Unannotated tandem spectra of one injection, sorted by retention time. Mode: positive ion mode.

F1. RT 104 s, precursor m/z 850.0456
130.0679 64
148.0001 94
227.9270 133
241.0135 62
248.9202 100
299.9280 132
411.0419 85
445.0254 75
566.9215 66
633.1904 91
633.4744 62
675.9673 110
727.9026 75
744.1411 62
808.0007 999
809.0140 208
810.0085 187
850.0492 260

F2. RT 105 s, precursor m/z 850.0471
227.0863 68
230.9322 57
246.9183 58
248.9110 50
249.0636 82
319.9403 92
353.8603 50
442.9942 50
483.9962 49
544.9955 57
578.1303 53
583.9684 50
614.5403 53
633.1848 53
675.9926 142
693.9662 57
807.9988 999
809.0161 279

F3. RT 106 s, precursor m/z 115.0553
84.9814 790
86.0576 883
87.0733 790
90.9465 256
91.0741 720
97.0617 883
103.0296 999

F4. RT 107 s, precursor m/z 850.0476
130.0620 58
146.0614 55
185.9526 81
227.9305 79
236.9620 86
250.9149 107
277.9557 79
335.8984 65
343.9094 58
378.9762 75
416.9076 68
456.9438 81
471.9602 78
509.9862 62
555.0552 69
808.0016 999
809.0073 261
850.0381 161

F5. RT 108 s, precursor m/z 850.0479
185.9527 57
226.0133 65
236.9622 107
251.9310 56
299.9302 80
317.0709 69
359.9340 50
418.9759 64
543.9485 61
563.9734 61
578.3706 69
672.1003 66
744.0929 56
806.8850 69
807.9247 87
808.0040 999
809.0120 201
810.0182 93

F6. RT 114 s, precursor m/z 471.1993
110.0707 732
131.0665 71
132.0819 112
159.0916 133
160.0746 72
160.1014 71
167.0933 77
184.0076 74
205.0981 138
288.1006 84
296.1491 345
305.0241 88
317.1048 79
324.1483 275
325.1493 74
334.1398 191
340.2438 72
471.2023 999

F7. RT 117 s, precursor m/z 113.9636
85.0663 176
85.8752 134
89.0408 120
90.9458 153
95.0498 273
95.0829 194
100.9419 171
113.9647 999

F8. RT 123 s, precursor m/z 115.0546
90.9474 228
97.0681 98
100.9419 100
115.0559 999

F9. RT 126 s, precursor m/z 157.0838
97.0625 60
112.1104 126
114.1084 61
116.9784 58
125.0594 39
126.0359 19
137.0319 58
139.0711 74
157.0824 999

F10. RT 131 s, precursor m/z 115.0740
87.0452 420
90.9480 521
115.0763 999

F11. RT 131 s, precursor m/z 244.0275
85.0292 458
85.0630 144
97.9615 168
118.0652 203
123.1189 135
129.0592 141
141.9691 132
146.0611 386
169.0828 170
170.0629 176
185.0730 185
187.0930 176
188.0701 999
192.9837 132
193.1390 455
202.1109 215
203.0658 129
227.0126 144

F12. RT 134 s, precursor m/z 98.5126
86.0030 113
87.0055 999
95.0131 110
95.9942 110
96.0097 297

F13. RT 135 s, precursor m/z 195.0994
100.0250 156
107.0467 84
110.0716 126
113.9384 84
124.1106 164
133.0828 95
135.0459 198
138.0669 114
138.0996 114
151.1160 160
153.0554 111
154.0147 107
164.0194 118
164.0781 122
170.9955 114
176.9859 164
177.0741 95
195.0963 999

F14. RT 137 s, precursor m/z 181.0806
77.0396 44
100.9415 43
102.9513 47
105.0333 999
106.0352 63
113.9621 69
119.0155 49
120.0786 53
121.0403 64
136.0725 53
139.9644 40
141.9577 139
159.9705 307
169.9396 43
177.9788 47
178.0511 68
179.1158 43
181.0780 320

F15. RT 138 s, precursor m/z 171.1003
83.0934 56
84.9613 106
101.0742 108
105.0345 85
110.0670 52
115.0527 65
115.0758 72
119.9495 47
137.0539 47
143.9996 52
148.0235 49
149.9435 58
151.9370 78
153.0956 50
161.0124 45
161.0646 74
165.0038 132
171.0984 999

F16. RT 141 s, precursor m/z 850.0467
138.0521 58
170.9289 47
245.9091 53
250.0960 69
319.9333 70
323.1065 48
329.9767 64
370.0473 66
377.0417 66
397.9058 48
531.9023 62
562.0101 47
562.9326 53
579.5510 49
675.9886 95
808.0024 999
809.0052 211
850.0497 249

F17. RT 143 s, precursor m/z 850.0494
145.0466 44
236.9576 41
241.1093 45
269.1294 44
385.0270 38
430.1383 60
445.8962 38
464.4535 50
526.4639 58
576.5112 52
605.9335 38
675.9827 82
683.2232 45
712.8763 41
722.3096 69
805.4984 40
808.0027 999
809.0211 121

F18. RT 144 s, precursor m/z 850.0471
130.0660 64
195.0882 57
210.0158 50
232.9206 72
247.9295 58
320.9220 53
366.0343 51
411.9504 64
527.0106 57
563.9657 109
591.3854 62
675.9761 54
686.1320 67
807.9227 68
807.9999 999
808.9694 60
809.0243 63
850.0549 185

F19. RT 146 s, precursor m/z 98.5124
86.0045 146
87.0026 553
96.0086 999

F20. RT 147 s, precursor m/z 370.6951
77.0067 120
129.0583 125
130.0616 238
147.0085 110
159.0950 361
171.0994 141
186.0787 123
193.0486 120
208.0555 115
221.0361 110
242.1971 153
304.0120 153
308.9210 130
309.1305 115
317.1101 138
318.6981 148
369.0243 125
370.6964 999

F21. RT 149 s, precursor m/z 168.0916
84.9599 212
112.0494 100
116.9242 69
121.0556 88
122.0694 64
124.0868 60
125.9827 100
132.0670 84
132.1113 57
135.0358 69
142.1243 106
144.0020 133
149.0252 95
150.1264 95
153.0419 75
155.0402 95
159.0384 73
168.0911 999

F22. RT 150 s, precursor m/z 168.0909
84.9599 899
85.9646 161
112.0451 241
115.0359 122
117.0939 116
118.0950 141
121.0523 132
125.9854 289
131.0426 183
141.0350 109
144.0763 177
146.0607 164
150.1198 132
150.9815 112
152.9525 116
153.0414 228
162.0067 263
168.0932 999

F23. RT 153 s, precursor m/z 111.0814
77.9974 140
85.0216 140
86.9478 163
87.0039 939
88.0048 260
88.0224 326
92.9017 137
96.0109 999
97.0131 253
99.0135 130
99.9454 127
105.0146 117
105.0397 123
106.0149 146
108.0352 137
111.0782 200

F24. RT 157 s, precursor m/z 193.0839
107.0916 146
120.9966 123
123.1155 74
132.0023 139
133.0654 151
135.1015 82
138.0673 175
147.0044 95
161.0422 100
176.0960 33
182.0534 98
186.9896 82
193.0840 999

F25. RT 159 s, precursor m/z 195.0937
89.0604 482
106.9972 576
107.0502 399
109.0418 458
113.9362 517
131.9542 329
134.9930 447
135.0429 999
138.0655 717
141.9659 223
148.0195 329
155.0578 388
162.0193 470
165.0069 494
167.0202 458
172.9914 517
183.0179 270
190.9503 352

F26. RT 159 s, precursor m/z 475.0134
170.9957 608
175.1193 637
196.1399 550
209.0923 768
241.0801 536
267.1704 536
283.0855 565
301.0699 999
319.1544 579
339.0403 594
340.3614 594
354.9837 550
359.9657 565
374.9211 579
446.5020 768
446.7444 623
470.5098 724
471.5176 608

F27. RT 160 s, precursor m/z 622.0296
203.9891 27
206.9646 28
227.9272 48
232.9183 49
245.9405 31
246.9184 32
250.9124 27
271.0617 255
272.0640 37
329.9572 28
354.9432 36
447.0976 65
455.9854 36
475.9949 37
477.9774 37
478.0059 41
540.0161 51
622.0297 999

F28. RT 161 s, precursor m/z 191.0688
84.9612 251
98.9991 101
116.9774 158
118.9457 230
127.0023 194
131.0257 187
144.9591 187
150.0159 374
150.0898 453
150.9375 244
152.9524 251
167.9737 244
168.0093 216
168.0424 237
174.9752 230
181.0716 280
189.0310 93
191.0701 999

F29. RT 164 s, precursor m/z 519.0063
95.1140 186
139.0845 150
159.0887 190
227.0591 181
228.1083 172
239.9268 168
302.0673 177
326.9910 177
334.9865 168
342.1485 150
382.9155 221
387.0710 172
391.4780 190
415.1357 164
498.4885 345
507.4973 999
508.5057 203
516.2384 155

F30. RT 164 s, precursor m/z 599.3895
124.1197 180
147.0497 88
159.0660 95
175.0287 103
184.1702 243
216.1212 207
259.0236 103
298.1995 162
304.9272 95
318.0700 97
327.2370 97
352.1381 99
414.1985 103
424.3022 110
533.2955 95
542.7414 88
545.8952 110
599.3866 999

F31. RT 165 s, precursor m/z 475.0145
84.0812 251
87.1021 213
105.0659 192
120.0802 238
136.0828 213
158.0966 192
175.1210 263
179.1034 251
212.1076 247
225.0945 268
229.0943 313
301.0657 259
301.6805 192
411.2496 242
446.2494 238
467.0146 205
471.0172 192
475.0103 999

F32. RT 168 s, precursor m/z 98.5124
85.0253 163
86.0073 176
87.0046 879
94.0265 37
96.0097 999
96.0379 123

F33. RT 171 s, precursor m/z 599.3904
102.0925 309
123.1202 152
128.1088 93
185.1743 91
202.1025 123
213.0652 109
216.1263 164
222.8190 95
299.9648 93
301.0696 116
302.2061 93
385.2710 243
419.0575 93
429.2498 100
461.1219 98
504.5076 93
553.7344 109
599.3917 999

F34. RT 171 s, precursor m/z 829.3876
159.0908 184
279.1241 135
289.1325 135
296.1540 177
320.9180 125
326.1047 158
367.1517 161
454.1945 256
502.4025 135
561.2259 125
581.5939 128
598.8066 155
642.8776 171
658.6047 230
666.6464 141
675.9210 141
705.2926 131
829.3888 999

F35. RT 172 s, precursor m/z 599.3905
102.0924 234
120.0828 86
157.1370 93
159.0680 172
185.1175 91
202.1082 136
245.1191 124
254.9629 83
306.0008 91
317.1520 98
385.2734 203
403.1506 86
411.2853 153
467.1407 119
508.8727 86
511.7623 86
521.5656 98
599.3925 999

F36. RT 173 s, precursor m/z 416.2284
102.0939 117
123.1183 166
124.1191 80
131.0726 121
160.0630 112
165.0786 76
166.0589 76
179.0649 95
181.0137 78
202.1097 106
205.0445 82
215.1395 104
216.1223 581
301.1414 82
321.1328 115
329.9893 112
356.1305 110
416.2291 999

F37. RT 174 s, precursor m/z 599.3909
130.0657 203
136.0800 185
174.9053 181
191.0380 194
210.0636 226
279.9110 167
284.1237 221
304.8708 176
323.9948 230
366.8978 212
402.9408 167
462.9366 226
519.5110 176
530.6058 271
543.7126 185
576.6663 221
594.5815 194
599.3924 999

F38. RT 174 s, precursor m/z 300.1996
81.0715 111
84.0796 96
86.0615 107
86.0976 93
102.0915 293
107.9755 65
123.1153 128
193.1399 819
202.1078 130
216.1223 327
224.9348 71
232.0060 66
253.1499 89
259.0620 66
266.1204 66
267.1237 62
280.0556 58
300.1976 999

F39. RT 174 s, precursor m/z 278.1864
81.0686 146
86.0977 252
115.0400 125
118.0671 108
120.0802 893
123.1170 167
124.0842 375
140.1389 125
151.1087 193
156.0096 615
159.0630 290
171.1253 542
184.1301 108
202.1080 351
204.0438 363
216.1262 120
258.1758 212
278.1874 999

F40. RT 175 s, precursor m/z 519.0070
110.9696 161
157.1338 180
162.0947 184
233.1130 226
301.0696 203
325.0417 180
331.1479 161
339.9468 216
369.2348 212
404.9984 341
424.7430 198
430.1562 239
440.2366 239
447.0286 198
451.4848 189
451.5230 193
507.5023 999
508.6889 184

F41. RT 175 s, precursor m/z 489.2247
83.0620 97
104.0463 91
110.0728 999
120.0801 441
130.0626 107
184.9745 87
188.0681 165
195.0822 87
213.1194 97
240.1131 147
241.9897 95
257.1410 455
285.1346 731
286.1319 179
325.1254 93
352.1675 127
486.2113 141
489.2307 940

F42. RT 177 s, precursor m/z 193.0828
98.9869 193
113.9629 367
118.0660 294
118.9851 232
119.9436 135
132.0080 246
132.9484 145
135.0448 599
135.8994 150
146.0549 150
147.8267 159
151.0686 217
155.9917 135
159.0685 145
160.0737 179
165.0358 198
169.9412 154
193.0837 999

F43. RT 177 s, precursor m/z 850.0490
210.9177 189
245.1423 142
359.9582 122
404.3840 122
415.1936 128
471.0399 122
471.9556 111
478.3885 139
497.3921 122
650.5542 108
675.9840 128
706.6128 125
720.9985 139
722.9156 139
807.9944 999
809.0187 297
813.5361 139
850.0490 439

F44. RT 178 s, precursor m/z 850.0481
227.9228 73
237.0121 58
256.9688 57
359.9601 54
370.9872 55
381.9596 54
411.1409 58
411.9406 74
464.0878 53
513.3810 51
523.9683 53
626.8022 69
629.8782 53
675.9699 185
808.0040 999
808.9983 162
847.0415 63
850.0483 54

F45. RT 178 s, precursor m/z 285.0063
117.0571 228
130.0643 46
131.0710 26
143.0727 139
158.0832 64
159.0699 30
169.0540 52
187.0628 28
211.9908 45
223.9732 158
224.9730 50
225.9690 341
238.9995 43
265.9811 271
266.9853 85
267.9804 999
268.9839 81
285.0043 70

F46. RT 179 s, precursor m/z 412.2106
86.0965 120
104.1050 457
123.1266 99
176.0412 77
184.0726 497
193.1419 96
215.0194 75
216.0310 94
223.9953 92
276.9955 79
285.1319 77
325.0831 88
328.9854 77
370.8733 79
372.1793 90
395.8650 135
397.2177 75
412.2125 999

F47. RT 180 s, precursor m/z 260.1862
85.0288 548
86.0317 57
95.0847 57
125.0705 57
132.0255 57
138.0532 57
146.9692 63
162.9722 57
173.0057 71
173.9555 57
178.9707 68
182.9753 94
184.0178 63
201.1096 208
206.9875 66
215.0600 57
219.0091 83
260.1879 999

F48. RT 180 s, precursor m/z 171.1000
85.0298 138
95.0857 74
98.9986 76
109.1015 125
110.9744 89
111.0816 155
124.0450 121
125.0967 108
128.9825 54
131.9306 91
131.9780 84
132.0794 71
148.9004 74
149.9447 177
153.0928 89
155.1035 81
160.0504 130
171.1001 999

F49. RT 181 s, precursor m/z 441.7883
123.1184 274
124.1232 140
201.1366 115
216.1214 378
217.0846 123
241.0571 110
246.0722 150
249.1272 142
254.1563 126
275.1183 126
284.1112 137
295.1503 137
299.1185 123
299.1419 145
306.0504 142
315.1005 142
422.9588 115
441.7883 999

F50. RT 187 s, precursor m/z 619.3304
86.1018 150
173.1293 174
199.0729 430
203.0572 148
206.9745 166
212.9177 208
227.9212 287
228.9096 190
247.9320 195
249.9937 187
250.9085 155
287.9510 280
375.1467 153
393.9692 219
455.9849 187
477.9883 501
540.0048 725
619.3245 999

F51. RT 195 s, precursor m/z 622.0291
86.0985 36
132.1030 41
173.1295 38
191.9555 33
201.1250 32
227.9255 30
243.9384 35
246.9258 57
266.9973 32
285.9454 38
287.9464 51
289.9427 40
477.9826 76
508.3036 32
540.0037 109
558.0173 51
617.3416 33
622.0297 999

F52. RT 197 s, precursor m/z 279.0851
86.1010 91
156.0097 129
161.9862 72
179.0609 95
190.0412 70
204.0482 70
211.0693 85
223.1028 68
232.2246 75
241.0875 87
246.1359 72
247.0314 72
254.9901 93
255.7266 79
258.9886 75
259.0404 109
261.0744 473
279.0810 999

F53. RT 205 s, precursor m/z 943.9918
135.0636 213
149.0836 173
232.0336 191
254.1472 168
263.1015 177
324.9510 209
413.9109 168
415.0972 209
457.2048 168
695.8894 191
704.8849 200
706.3800 177
738.7209 182
841.0790 168
900.4106 191
941.4589 213
942.4684 386
943.9916 999

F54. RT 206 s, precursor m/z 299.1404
115.0530 92
131.0469 118
166.0396 95
183.0546 103
199.1067 92
221.1859 100
225.0641 98
225.1009 98
229.0745 151
231.9935 103
253.1480 131
260.0304 141
271.1443 175
278.0379 185
283.1078 116
285.1164 126
286.1136 121
299.1372 999

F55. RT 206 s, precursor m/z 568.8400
158.0876 427
185.0888 304
201.1240 543
226.1291 427
230.1170 999
249.0483 333
279.0686 333
322.9239 304
329.0231 348
397.7069 362
407.0343 304
410.0368 326
455.7512 514
471.7460 348
483.7159 630
486.6841 311
488.0453 398
520.1828 376

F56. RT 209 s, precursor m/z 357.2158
102.0927 83
115.0370 62
121.0650 54
123.1177 267
130.0655 50
143.0936 212
156.0618 52
159.0675 62
181.0876 69
202.1039 116
216.1241 227
230.1404 48
250.1545 999
263.1597 88
314.0799 60
324.2186 48
327.1294 72
357.2151 246

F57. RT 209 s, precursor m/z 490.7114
86.0974 170
110.0711 166
124.0835 65
130.0661 75
213.0826 61
235.1011 70
262.1630 66
265.0076 71
280.1252 65
314.0125 66
315.1344 63
320.0939 61
360.1914 65
378.1308 78
407.1118 91
410.9186 68
457.1031 61
490.7097 999

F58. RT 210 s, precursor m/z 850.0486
181.0662 76
223.1165 73
245.9381 122
258.9643 80
274.0951 68
290.9332 65
292.0599 76
299.9318 77
369.0973 87
487.4930 68
523.9500 84
602.7980 71
647.2907 70
655.9767 122
675.9714 159
808.0022 999
809.0012 206
850.0590 272

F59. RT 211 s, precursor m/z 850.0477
170.1338 53
173.9948 50
175.9903 53
187.0756 53
227.9260 58
233.9768 48
245.9432 57
322.9296 52
523.9751 49
625.8133 82
676.9828 50
686.6805 50
747.1124 52
762.7771 59
765.0485 60
807.9986 999
809.0048 129
850.0446 160

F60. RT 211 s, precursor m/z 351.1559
136.0776 213
164.0951 146
174.9923 143
181.0891 158
188.0670 213
196.0628 126
205.0992 380
206.1089 117
210.0957 114
212.0952 181
221.0352 164
279.0765 158
316.1542 129
322.1278 123
329.1438 149
333.0256 134
333.1442 155
351.1519 999

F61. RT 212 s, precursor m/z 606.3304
86.0963 112
159.0911 185
173.1271 48
225.1726 81
245.1907 49
270.1886 47
396.1928 77
396.7043 45
405.7082 48
407.2553 85
475.2325 63
484.2414 90
484.7413 97
531.7750 128
532.2734 104
540.7796 115
541.2813 83
606.3318 999

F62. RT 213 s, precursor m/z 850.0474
129.1011 126
164.0315 86
261.0522 84
266.1603 73
286.8848 75
554.8299 81
564.9818 79
575.6627 79
635.9697 99
672.0529 83
675.9736 131
696.9828 112
705.4842 83
807.8716 102
807.9945 999
809.0072 297
846.9747 91
850.0437 214

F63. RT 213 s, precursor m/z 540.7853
139.0897 232
143.0933 206
145.1024 166
157.0970 175
194.9921 210
196.1279 215
204.8936 175
235.1012 162
243.1441 171
257.9142 184
339.0984 166
364.2558 298
364.9724 215
365.1197 180
480.4817 364
498.4953 916
501.5230 276
507.4990 999

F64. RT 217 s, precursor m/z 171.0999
88.9538 66
111.0103 92
111.0836 83
122.0224 64
131.9306 151
138.0208 116
143.9913 42
152.0439 80
153.0932 92
156.0545 113
160.0595 64
171.0997 999

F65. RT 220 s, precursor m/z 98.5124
77.0002 241
77.9963 162
87.0048 999
91.9901 154
96.0079 404

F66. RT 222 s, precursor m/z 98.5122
77.9981 395
82.9972 201
85.0219 120
87.0041 407
87.0788 58
88.9528 128
96.0103 999

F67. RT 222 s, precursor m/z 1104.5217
110.0710 200
165.0760 165
176.0699 159
181.0770 177
183.0917 214
264.1018 162
275.1307 185
316.1278 142
653.2634 252
718.2626 139
722.3026 191
854.3909 159
984.4802 217
986.4774 240
1021.5084 168
1050.4722 153
1068.4956 252
1104.5157 999

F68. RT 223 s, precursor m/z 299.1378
82.9476 549
105.0728 577
147.1144 535
159.0648 774
166.0670 521
168.0861 506
194.0855 549
200.9877 703
212.1348 563
221.2226 577
225.1002 999
228.9714 577
255.1065 971
259.0380 535
264.9603 633
264.9880 493
268.1857 493
284.0765 549

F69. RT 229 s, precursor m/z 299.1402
102.0620 92
116.1111 143
120.0825 108
166.9833 95
169.1022 92
175.0350 113
185.1200 95
199.0978 133
203.9381 95
210.0840 123
223.0827 95
227.0663 90
241.1294 90
247.0846 269
257.0510 90
258.9550 110
272.9308 87
299.1368 999

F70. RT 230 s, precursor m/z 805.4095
130.0633 155
159.0926 300
170.0578 103
170.0952 206
183.0892 134
201.1257 108
216.1035 335
217.1028 113
228.1017 77
246.1139 89
253.1003 88
316.1317 162
403.1646 100
490.2799 74
628.3057 123
656.3240 76
674.3033 147
805.4078 999

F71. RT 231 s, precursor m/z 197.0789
84.9607 65
97.0649 74
113.9387 101
125.0963 86
126.9488 79
150.9465 55
157.0226 89
159.0638 101
167.0448 77
169.1211 101
171.0349 122
172.9491 91
173.9841 79
178.0343 55
178.0507 62
183.1086 77
190.9895 69
197.0765 999

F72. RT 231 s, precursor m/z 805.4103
131.0795 214
159.0930 507
187.0717 145
192.0576 170
228.1017 211
246.1148 158
299.0994 189
299.1479 142
312.1336 161
385.1537 227
403.1565 161
479.0831 154
512.4402 176
528.2090 142
561.0880 161
658.9683 139
674.3162 306
805.4104 999

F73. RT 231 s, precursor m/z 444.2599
117.0708 239
123.1192 437
131.0715 180
143.0740 160
151.9708 193
155.0956 197
160.9414 189
173.0816 336
211.0620 168
211.0948 197
216.1275 353
225.1346 176
230.1386 462
253.2805 214
287.2119 168
375.0229 172
419.0432 168
444.2625 999

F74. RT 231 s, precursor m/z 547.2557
145.0991 190
209.1035 217
243.1091 245
247.1299 204
251.1568 287
255.1120 194
339.9026 199
352.0871 185
369.1194 199
411.1694 194
423.4995 190
437.7585 199
456.0844 199
481.6999 338
498.5085 217
527.4958 439
533.5225 217
547.2579 999

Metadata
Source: Homo sapiens
MS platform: maXis 4G
Preparation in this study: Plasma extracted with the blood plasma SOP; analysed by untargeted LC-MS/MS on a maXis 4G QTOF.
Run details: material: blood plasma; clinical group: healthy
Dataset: Nobel twin study blood plasma
Accession: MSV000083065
